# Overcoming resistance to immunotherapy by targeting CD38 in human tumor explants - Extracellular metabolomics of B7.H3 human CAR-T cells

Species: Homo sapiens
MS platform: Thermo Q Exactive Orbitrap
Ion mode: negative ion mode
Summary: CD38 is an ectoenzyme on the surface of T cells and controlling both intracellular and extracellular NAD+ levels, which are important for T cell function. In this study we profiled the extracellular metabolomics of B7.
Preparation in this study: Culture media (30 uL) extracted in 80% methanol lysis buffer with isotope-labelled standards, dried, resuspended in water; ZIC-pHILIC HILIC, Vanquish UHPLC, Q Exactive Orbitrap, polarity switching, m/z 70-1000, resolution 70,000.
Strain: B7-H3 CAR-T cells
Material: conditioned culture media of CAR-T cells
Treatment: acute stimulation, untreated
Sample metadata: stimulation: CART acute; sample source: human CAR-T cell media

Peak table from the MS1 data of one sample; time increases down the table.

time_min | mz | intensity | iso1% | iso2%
2.29 | 207.012 | 4.0e5 | - | -
2.31 | 226.017 | 1.6e6 | - | -
2.31 | 259.033 | 1.0e6 | - | -
2.31 | 336.976 | 8.4e5 | 22 | -
2.31 | 138.056 | 6.3e5 | - | -
2.31 | 497.091 | 3.3e5 | 31 | -
2.31 | 93.034 | 2.6e5 | - | -
2.33 | 107.061 | 2.4e6 | 8 | -
2.33 | 136.053 | 7.2e5 | 11 | -
2.33 | 150.043 | 4.9e5 | - | -
2.33 | 108.045 | 3.2e5 | - | -
2.35 | 232.924 | 9.0e5 | - | -
2.35 | 144.045 | 9.0e5 | 12 | -
2.37 | 253.046 | 6.8e5 | - | -
2.37 | 133.040 | 5.3e5 | - | -
2.37 | 122.024 | 3.8e5 | - | -
2.37 | 129.050 | 3.7e5 | - | -
2.39 | 135.061 | 7.4e5 | - | -
2.39 | 145.014 | 5.0e5 | - | -
2.39 | 229.022 | 4.6e5 | - | -
2.39 | 129.061 | 4.0e5 | - | -
2.39 | 131.060 | 3.7e5 | - | -
2.39 | 129.060 | 3.3e5 | - | -
2.39 | 115.003 | 3.3e5 | - | -
2.41 | 152.035 | 4.6e5 | - | -
2.41 | 152.054 | 3.7e5 | - | -
2.41 | 105.045 | 3.3e5 | - | -
2.41 | 206.082 | 2.8e5 | - | -
2.43 | 107.061 | 2.3e6 | - | -
2.43 | 112.985 | 1.7e6 | - | -
2.43 | 135.051 | 6.7e5 | - | -
2.43 | 123.045 | 5.6e5 | - | -
2.43 | 491.104 | 3.9e5 | - | -
2.43 | 135.063 | 3.1e5 | - | -
2.43 | 137.108 | 2.6e5 | - | -
2.44 | 176.071 | 1.7e6 | 12 | -
2.44 | 167.119 | 9.1e5 | 10 | -
2.44 | 419.002 | 3.1e5 | - | -
2.46 | 199.007 | 1.4e6 | 8 | 7
2.46 | 191.082 | 2.6e5 | - | -
2.48 | 125.024 | 2.3e6 | 7 | -
2.48 | 139.051 | 3.7e5 | - | -
2.48 | 347.017 | 3.6e5 | - | -
2.48 | 150.039 | 2.6e5 | - | -
2.48 | 137.060 | 2.6e5 | - | -
2.48 | 212.092 | 2.6e5 | - | -
2.50 | 118.904 | 2.0e6 | - | -
2.50 | 174.056 | 1.3e6 | 9 | -
2.50 | 232.924 | 9.7e5 | - | -
2.50 | 162.894 | 7.9e5 | - | -
2.50 | 120.901 | 6.4e5 | - | -
2.50 | 122.044 | 3.3e5 | - | -
2.50 | 164.891 | 2.7e5 | - | -
2.52 | 116.907 | 2.1e6 | - | -
2.52 | 149.000 | 2.0e6 | 4 | -
2.52 | 160.897 | 9.1e5 | - | -
2.52 | 228.033 | 6.0e5 | - | -
2.52 | 136.053 | 5.9e5 | - | -
2.52 | 167.046 | 5.8e5 | - | -
2.52 | 151.040 | 2.8e5 | - | -
2.52 | 232.064 | 2.6e5 | - | -
2.54 | 113.024 | 5.2e5 | - | -
2.54 | 184.097 | 4.3e5 | - | -
2.54 | 184.025 | 2.6e5 | - | -
2.58 | 232.924 | 8.9e5 | - | -
2.58 | 138.019 | 2.8e5 | - | -
2.60 | 171.012 | 2.3e6 | 8 | 5
2.60 | 92.021 | 5.6e5 | - | -
2.60 | 74.990 | 5.5e5 | - | -
2.60 | 182.082 | 3.8e5 | - | -
2.60 | 93.001 | 3.1e5 | - | -
2.62 | 241.072 | 6.3e5 | 19 | -
2.64 | 179.046 | 3.0e5 | - | -
2.64 | 225.040 | 2.6e5 | - | -
2.68 | 165.055 | 5.6e5 | - | -
2.68 | 272.882 | 2.7e5 | - | -
2.68 | 298.913 | 2.6e5 | - | -
2.70 | 239.019 | 6.1e5 | - | -
2.71 | 194.905 | 1.1e6 | - | -
2.71 | 131.071 | 8.0e5 | - | -
2.71 | 83.014 | 4.8e5 | - | -
2.71 | 214.048 | 4.1e5 | - | -
2.71 | 197.009 | 3.2e5 | - | -
2.73 | 139.007 | 1.1e6 | - | -
2.73 | 74.024 | 7.6e5 | - | -
2.73 | 200.092 | 3.7e5 | - | -
2.75 | 129.019 | 1.8e6 | 5 | -
2.75 | 154.998 | 8.9e5 | - | -
2.75 | 393.041 | 3.1e5 | 34 | -
2.75 | 366.032 | 2.6e5 | - | -
2.77 | 220.064 | 4.4e5 | - | -
2.77 | 321.091 | 4.3e5 | - | -
2.79 | 209.093 | 3.7e5 | - | -
2.79 | 172.097 | 3.0e5 | - | -
2.81 | 154.051 | 1.2e6 | - | -
2.81 | 212.056 | 3.3e5 | - | -
2.81 | 204.051 | 2.6e5 | - | -
2.83 | 155.035 | 2.4e6 | 9 | -
2.85 | 135.945 | 2.4e6 | - | -
2.85 | 158.082 | 2.3e6 | 8 | -
2.85 | 144.030 | 1.0e6 | - | -
2.85 | 84.009 | 6.0e5 | - | -
2.85 | 217.035 | 5.6e5 | - | -
2.85 | 198.954 | 5.2e5 | - | -
2.85 | 241.119 | 2.9e5 | - | -
2.85 | 193.062 | 2.6e5 | - | -
2.87 | 139.007 | 2.5e6 | 4 | 6
2.87 | 226.017 | 2.2e6 | - | -
2.87 | 242.012 | 1.4e6 | 10 | -
2.87 | 232.924 | 1.1e6 | - | -
2.87 | 109.040 | 8.7e5 | - | -
2.87 | 132.056 | 7.4e5 | - | -
2.87 | 145.052 | 6.7e5 | - | -
2.87 | 131.036 | 5.9e5 | - | -
2.87 | 171.067 | 4.8e5 | - | -
2.87 | 121.052 | 4.1e5 | - | -
2.87 | 211.072 | 3.6e5 | - | -
2.87 | 163.062 | 3.6e5 | - | -
2.87 | 194.049 | 3.5e5 | - | -
2.87 | 292.891 | 3.4e5 | - | -
2.87 | 157.052 | 3.3e5 | - | -
2.87 | 194.939 | 3.1e5 | - | -
2.87 | 370.868 | 3.1e5 | - | -
2.87 | 310.901 | 3.0e5 | - | -
2.87 | 163.051 | 2.9e5 | - | -
2.87 | 185.045 | 2.8e5 | - | -
2.89 | 128.035 | 2.2e6 | 6 | 23
2.89 | 105.019 | 8.2e5 | - | -
2.91 | 125.035 | 1.2e6 | - | -
2.91 | 109.029 | 7.2e5 | - | -
2.93 | 209.045 | 7.8e5 | 12 | -
2.93 | 225.051 | 7.1e5 | 15 | -
2.93 | 87.008 | 6.7e5 | - | -
2.93 | 223.072 | 5.6e5 | - | -
2.93 | 258.920 | 5.3e5 | - | -
2.93 | 136.040 | 4.4e5 | - | -
2.93 | 83.991 | 3.2e5 | - | -
2.95 | 100.040 | 2.6e6 | 4 | -
2.95 | 128.017 | 5.3e5 | - | -
2.95 | 137.035 | 4.9e5 | - | -
2.95 | 247.045 | 3.4e5 | - | -
2.95 | 178.042 | 3.1e5 | - | -
2.95 | 102.064 | 2.9e5 | - | -
2.95 | 170.995 | 2.7e5 | - | -
2.97 | 203.083 | 2.5e5 | - | -
2.99 | 116.035 | 5.8e5 | - | -
2.99 | 91.055 | 2.8e5 | - | -
2.99 | 209.009 | 2.8e5 | - | -
3.00 | 123.056 | 2.7e6 | 7 | -
3.00 | 125.035 | 2.1e6 | 5 | -
3.00 | 153.067 | 1.1e6 | - | -
3.00 | 181.061 | 1.0e6 | - | -
3.00 | 200.032 | 6.1e5 | - | -
3.00 | 188.092 | 5.5e5 | - | -
3.00 | 218.049 | 2.9e5 | - | -
3.02 | 423.122 | 1.6e6 | 24 | 7
3.02 | 209.056 | 1.0e6 | - | -
3.02 | 241.082 | 8.8e5 | 12 | -
3.02 | 144.045 | 7.0e5 | - | -
3.02 | 172.025 | 4.5e5 | - | -
3.02 | 156.066 | 4.5e5 | - | -
3.02 | 249.087 | 2.8e5 | - | -
3.02 | 247.027 | 2.7e5 | - | -
3.02 | 197.009 | 2.7e5 | - | -
3.02 | 171.987 | 2.5e5 | - | -
3.04 | 357.060 | 3.8e5 | - | -
3.04 | 258.007 | 3.8e5 | - | -
3.04 | 345.145 | 3.1e5 | 32 | -
3.04 | 203.001 | 2.8e5 | - | -
3.06 | 188.035 | 8.5e5 | - | -
3.06 | 178.042 | 3.7e5 | - | -
3.06 | 195.040 | 3.1e5 | - | -
3.06 | 178.027 | 3.0e5 | - | -
3.06 | 288.054 | 2.8e5 | - | -
3.06 | 178.061 | 2.6e5 | - | -
3.08 | 211.057 | 4.4e5 | 35 | -
3.08 | 257.077 | 2.5e5 | - | -
3.12 | 165.078 | 6.5e5 | - | -
3.12 | 777.181 | 5.0e5 | 43 | 22
3.12 | 186.040 | 4.3e5 | - | -
3.12 | 320.125 | 2.5e5 | - | -
3.14 | 293.106 | 2.9e5 | - | -
3.16 | 682.209 | 6.6e5 | 52 | -
3.16 | 95.061 | 6.0e5 | - | -
3.16 | 803.175 | 4.7e5 | 50 | -
3.16 | 365.080 | 4.1e5 | - | -
3.16 | 526.185 | 3.9e5 | 36 | -
3.16 | 245.092 | 3.8e5 | - | -
3.16 | 165.019 | 3.3e5 | - | -
3.18 | 135.945 | 2.3e6 | - | -
3.18 | 176.038 | 1.7e6 | - | -
3.18 | 161.045 | 5.9e5 | - | -
3.18 | 205.035 | 5.0e5 | - | -
3.18 | 177.018 | 3.8e5 | - | -
3.18 | 256.045 | 2.5e5 | - | -
3.20 | 154.014 | 1.1e6 | - | -
3.20 | 391.004 | 6.2e5 | 19 | -
3.20 | 707.106 | 3.8e5 | 33 | -
3.20 | 131.036 | 3.1e5 | - | -
3.20 | 79.957 | 3.0e5 | - | -
3.22 | 729.088 | 2.6e6 | 43 | 15
3.22 | 328.151 | 1.3e6 | - | -
3.22 | 210.088 | 1.1e6 | 11 | -
3.22 | 198.040 | 7.4e5 | - | -
3.22 | 88.264 | 5.8e5 | - | -
3.22 | 80.965 | 3.9e5 | - | -
3.22 | 189.040 | 3.4e5 | - | -
3.22 | 189.569 | 2.6e5 | - | -
3.23 | 356.056 | 6.4e5 | - | -
3.23 | 415.023 | 5.9e5 | 20 | -
3.25 | 226.017 | 4.0e5 | - | -
3.25 | 648.999 | 3.3e5 | - | -
3.25 | 285.025 | 2.9e5 | - | -
3.27 | 83.014 | 2.0e6 | 6 | -
3.27 | 76.970 | 1.5e6 | - | -
3.29 | 705.160 | 1.3e6 | 42 | 15
3.31 | 189.067 | 1.1e6 | - | -
3.31 | 232.924 | 5.9e5 | - | -
3.33 | 131.036 | 3.5e5 | - | -
3.35 | 257.030 | 9.8e5 | 10 | -
3.35 | 223.024 | 6.8e5 | 14 | -
3.35 | 264.087 | 4.8e5 | - | -
3.37 | 166.998 | 2.0e6 | 10 | -
3.37 | 257.113 | 7.0e5 | - | -
3.37 | 379.142 | 6.3e5 | - | -
3.37 | 242.012 | 5.9e5 | - | -
3.37 | 144.066 | 5.5e5 | - | -
3.37 | 203.001 | 3.3e5 | - | -
3.39 | 369.043 | 2.7e5 | - | -
3.41 | 71.014 | 3.0e5 | - | -
3.45 | 135.030 | 8.1e5 | - | -
3.45 | 117.019 | 6.4e5 | - | -
3.45 | 161.009 | 4.1e5 | - | -
3.47 | 124.991 | 6.4e5 | - | -
3.47 | 168.030 | 4.0e5 | - | -
3.51 | 217.035 | 1.5e6 | - | -
3.53 | 133.041 | 6.1e5 | - | -
3.53 | 232.064 | 5.5e5 | 13 | -
3.53 | 144.012 | 2.9e5 | - | -
3.53 | 139.076 | 2.8e5 | - | -
3.58 | 125.072 | 2.4e6 | - | -
3.58 | 135.945 | 2.3e6 | - | -
3.58 | 255.088 | 1.5e6 | 14 | -
3.58 | 188.002 | 6.8e5 | - | -
3.58 | 284.040 | 3.7e5 | - | -
3.58 | 147.029 | 2.6e5 | - | -
3.60 | 87.045 | 1.9e6 | - | -
3.60 | 281.088 | 5.1e5 | - | -
3.60 | 325.020 | 2.6e5 | - | -
3.60 | 255.098 | 2.6e5 | - | -
3.62 | 227.067 | 1.2e6 | 10 | -
3.64 | 228.051 | 1.0e6 | 12 | -
3.64 | 203.019 | 5.4e5 | - | -
3.64 | 193.061 | 4.4e5 | - | -
3.64 | 107.061 | 3.7e5 | - | -
3.64 | 178.548 | 3.6e5 | - | -
3.64 | 147.066 | 3.5e5 | - | -
3.64 | 165.055 | 3.2e5 | - | -
3.64 | 184.061 | 3.1e5 | - | -
3.64 | 212.002 | 3.0e5 | - | -
3.64 | 313.056 | 2.7e5 | - | -
3.66 | 126.019 | 4.1e5 | - | -
3.72 | 145.014 | 1.8e6 | 6 | -
3.72 | 243.050 | 7.6e5 | - | -
3.72 | 111.056 | 5.0e5 | - | -
3.72 | 221.030 | 4.1e5 | - | -
3.72 | 299.040 | 3.3e5 | - | -
3.72 | 350.017 | 2.7e5 | - | -
3.74 | 149.046 | 4.7e5 | - | -
3.74 | 108.045 | 2.6e5 | - | -
3.76 | 211.072 | 1.6e6 | 11 | -
3.76 | 194.045 | 1.4e6 | 10 | -
3.76 | 345.126 | 3.9e5 | 17 | -
3.76 | 122.061 | 3.3e5 | - | -
3.78 | 178.047 | 1.8e6 | - | -
3.78 | 151.051 | 1.1e6 | - | -
3.78 | 138.056 | 9.9e5 | 7 | -
3.78 | 73.029 | 7.5e5 | - | -
3.78 | 115.003 | 7.0e5 | - | -
3.78 | 248.997 | 5.7e5 | 13 | -
3.78 | 126.056 | 5.4e5 | - | -
3.78 | 124.004 | 4.0e5 | - | -
3.78 | 190.048 | 2.6e5 | - | -
3.80 | 204.033 | 1.8e6 | - | -
3.80 | 166.051 | 1.6e6 | 11 | 9
3.80 | 359.042 | 3.1e5 | - | -
3.82 | 227.997 | 2.6e6 | 9 | 5
3.82 | 203.001 | 1.1e6 | 9 | -
3.82 | 204.051 | 3.2e5 | - | -
3.83 | 133.991 | 3.0e5 | - | -
3.85 | 99.008 | 2.4e6 | 4 | -
3.85 | 357.101 | 2.0e6 | 20 | -
3.85 | 177.022 | 1.4e6 | 8 | 5
3.85 | 154.014 | 1.2e6 | 9 | -
3.85 | 125.035 | 6.3e5 | - | -
3.85 | 247.045 | 5.2e5 | - | -
3.85 | 141.019 | 3.3e5 | - | -
3.85 | 174.077 | 2.9e5 | - | -
3.87 | 232.118 | 4.5e5 | - | -
3.89 | 185.009 | 8.1e5 | - | -
3.89 | 218.066 | 5.7e5 | - | -
3.89 | 136.040 | 4.0e5 | - | -
3.89 | 158.028 | 3.2e5 | - | -
3.89 | 122.967 | 2.5e5 | - | -
3.91 | 182.045 | 8.7e5 | 8 | -
3.91 | 180.030 | 6.5e5 | - | -
3.91 | 128.017 | 3.6e5 | - | -
3.91 | 164.035 | 3.2e5 | - | -
3.91 | 224.020 | 2.5e5 | - | -
3.93 | 194.049 | 5.5e5 | - | -
3.93 | 198.991 | 3.0e5 | - | -
3.93 | 213.051 | 2.6e5 | - | -
3.97 | 281.077 | 2.6e5 | - | -
3.99 | 295.039 | 3.1e5 | - | -
3.99 | 429.027 | 3.0e5 | - | -
4.01 | 333.091 | 1.9e6 | 19 | -
4.01 | 589.160 | 1.1e6 | 28 | -
4.01 | 157.077 | 9.0e5 | - | -
4.01 | 188.092 | 3.8e5 | - | -
4.01 | 258.061 | 3.7e5 | - | -
4.01 | 277.056 | 2.7e5 | - | -
4.03 | 169.061 | 1.1e6 | 9 | -
4.03 | 252.087 | 3.1e5 | - | -
4.07 | 127.003 | 2.0e6 | - | -
4.07 | 192.033 | 8.6e5 | - | -
4.07 | 355.073 | 4.6e5 | 20 | -
4.07 | 383.091 | 3.6e5 | 30 | -
4.10 | 212.002 | 2.2e6 | 9 | 5
4.10 | 225.088 | 3.9e5 | - | -
4.10 | 196.025 | 2.8e5 | - | -
4.12 | 245.030 | 2.9e6 | 11 | 18
4.12 | 103.040 | 2.9e6 | - | -
4.12 | 170.045 | 2.5e6 | 8 | -
4.12 | 249.062 | 2.5e6 | 11 | -
4.12 | 183.077 | 2.2e6 | 10 | -
4.12 | 230.066 | 1.5e6 | 9 | -
4.12 | 115.040 | 7.8e5 | - | -
4.12 | 158.045 | 7.7e5 | - | -
4.12 | 222.077 | 6.0e5 | - | -
4.12 | 181.995 | 5.6e5 | - | -
4.12 | 152.035 | 5.3e5 | - | -
4.12 | 211.061 | 2.9e5 | - | -
4.14 | 354.987 | 2.6e5 | - | -
4.16 | 486.135 | 2.9e5 | - | -
4.18 | 134.061 | 1.7e6 | - | -
4.18 | 95.980 | 1.2e6 | - | -
4.18 | 186.040 | 5.9e5 | - | -
4.18 | 437.013 | 3.1e5 | - | -
4.18 | 159.029 | 2.6e5 | - | -
4.20 | 124.040 | 4.0e5 | - | -
4.22 | 131.071 | 4.0e5 | - | -
4.24 | 131.036 | 5.1e5 | - | -
4.24 | 167.046 | 4.1e5 | - | -
4.26 | 161.045 | 7.8e5 | - | -
4.26 | 306.985 | 7.8e5 | 16 | 14
4.26 | 396.959 | 7.0e5 | - | -
4.26 | 479.196 | 6.6e5 | - | -
4.26 | 291.088 | 5.9e5 | - | -
4.26 | 256.093 | 3.6e5 | - | -
4.26 | 609.177 | 3.3e5 | - | -
4.26 | 158.082 | 2.7e5 | - | -
4.28 | 285.024 | 1.1e6 | 14 | -
4.28 | 389.090 | 9.4e5 | - | -
4.28 | 153.990 | 7.6e5 | - | -
4.28 | 257.030 | 6.9e5 | - | -
4.28 | 198.040 | 3.7e5 | - | -
4.28 | 311.040 | 3.7e5 | - | -
4.28 | 464.120 | 3.3e5 | - | -
4.28 | 297.084 | 3.1e5 | - | -
4.28 | 194.041 | 2.8e5 | - | -
4.28 | 629.154 | 2.7e5 | - | -
4.30 | 154.998 | 1.9e6 | - | -
4.30 | 241.035 | 5.7e5 | - | -
4.30 | 304.049 | 2.8e5 | - | -
4.32 | 134.061 | 2.6e6 | 10 | -
4.32 | 242.012 | 1.0e6 | 13 | -
4.32 | 257.981 | 7.3e5 | 15 | 19
4.32 | 188.002 | 2.5e5 | - | -
4.34 | 75.008 | 2.0e6 | - | -
4.34 | 103.003 | 9.6e5 | - | -
4.34 | 122.036 | 3.8e5 | - | -
4.34 | 360.156 | 2.9e5 | - | -
4.35 | 608.174 | 1.3e6 | - | -
4.35 | 463.117 | 1.1e6 | - | -
4.35 | 438.133 | 5.7e5 | - | -
4.35 | 685.203 | 4.8e5 | 41 | -
4.35 | 153.996 | 4.4e5 | - | -
4.35 | 218.563 | 3.6e5 | - | -
4.35 | 160.061 | 3.5e5 | - | -
4.37 | 395.968 | 1.3e6 | - | -
4.37 | 390.094 | 2.7e5 | - | -
4.37 | 238.035 | 2.5e5 | - | -
4.39 | 141.067 | 1.7e6 | 8 | -
4.39 | 88.012 | 4.7e5 | - | -
4.39 | 345.064 | 4.4e5 | - | -
4.39 | 228.135 | 4.2e5 | - | -
4.41 | 474.172 | 5.2e5 | - | -
4.43 | 374.087 | 6.7e5 | - | -
4.43 | 163.062 | 4.6e5 | - | -
4.43 | 134.036 | 3.5e5 | - | -
